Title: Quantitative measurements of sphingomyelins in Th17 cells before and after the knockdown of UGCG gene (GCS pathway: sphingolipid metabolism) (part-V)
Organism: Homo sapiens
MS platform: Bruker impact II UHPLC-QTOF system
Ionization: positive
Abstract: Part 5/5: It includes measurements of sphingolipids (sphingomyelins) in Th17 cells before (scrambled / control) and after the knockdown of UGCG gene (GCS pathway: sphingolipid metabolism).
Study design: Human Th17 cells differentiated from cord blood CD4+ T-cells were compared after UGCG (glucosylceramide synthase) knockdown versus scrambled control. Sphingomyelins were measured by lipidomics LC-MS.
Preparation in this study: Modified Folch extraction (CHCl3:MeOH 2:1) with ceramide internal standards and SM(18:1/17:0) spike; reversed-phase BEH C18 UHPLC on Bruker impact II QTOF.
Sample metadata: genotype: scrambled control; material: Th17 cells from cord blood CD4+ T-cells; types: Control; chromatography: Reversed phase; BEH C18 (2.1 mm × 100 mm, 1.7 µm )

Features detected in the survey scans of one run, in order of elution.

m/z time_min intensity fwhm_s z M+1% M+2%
719.529 3.57 4.1e3 5 1 42 10
427.386 3.57 3.0e3 5 - - -
608.387 3.57 1.4e3 7 1 41 -
400.354 3.57 1.3e3 6 1 38 -
802.583 3.57 1.0e3 5 1 39 -
383.108 3.57 8.3e2 21 - - -
470.212 3.57 7.6e2 3 - - -
666.430 3.57 2.1e3 6 - - -
733.514 3.57 2.1e3 5 2 87 -
754.526 3.57 1.3e3 4 - - -
686.464 3.57 1.2e3 5 - - -
326.303 3.57 8.6e2 4 - - -
711.502 3.58 2.9e3 5 2 73 -
388.390 3.58 1.6e3 5 1 25 -
710.499 3.58 8.9e2 5 - - -
480.387 3.58 8.1e2 10 - - -
562.324 3.59 1.8e3 5 1 25 -
622.404 3.59 1.3e3 5 - - -
254.159 3.59 9.3e2 38 - - -
758.557 3.60 9.3e2 5 - - -
385.376 3.61 5.9e3 5 - - -
689.489 3.61 3.2e3 5 2 75 -
546.349 3.61 1.8e3 4 1 34 -
667.476 3.62 3.7e3 5 2 74 -
473.299 3.62 2.4e3 5 1 34 -
355.067 3.62 2.2e3 5 1 38 -
359.209 3.62 2.0e3 6 1 23 57
278.243 3.62 1.9e3 8 - - -
230.209 3.62 5.5e3 5 1 19 -
680.446 3.62 2.8e3 5 1 41 -
282.276 3.62 2.1e3 4 1 21 -
466.407 3.62 1.5e3 5 1 31 -
411.248 3.62 1.5e3 5 - - -
375.204 3.62 1.3e3 5 - - -
636.420 3.62 1.2e3 8 - - -
577.444 3.62 1.1e3 5 2 86 -
457.326 3.62 1.0e3 5 - - -
395.274 3.62 8.4e2 4 - - -
645.463 3.63 4.4e3 5 2 83 -
435.365 3.63 1.9e3 5 - - -
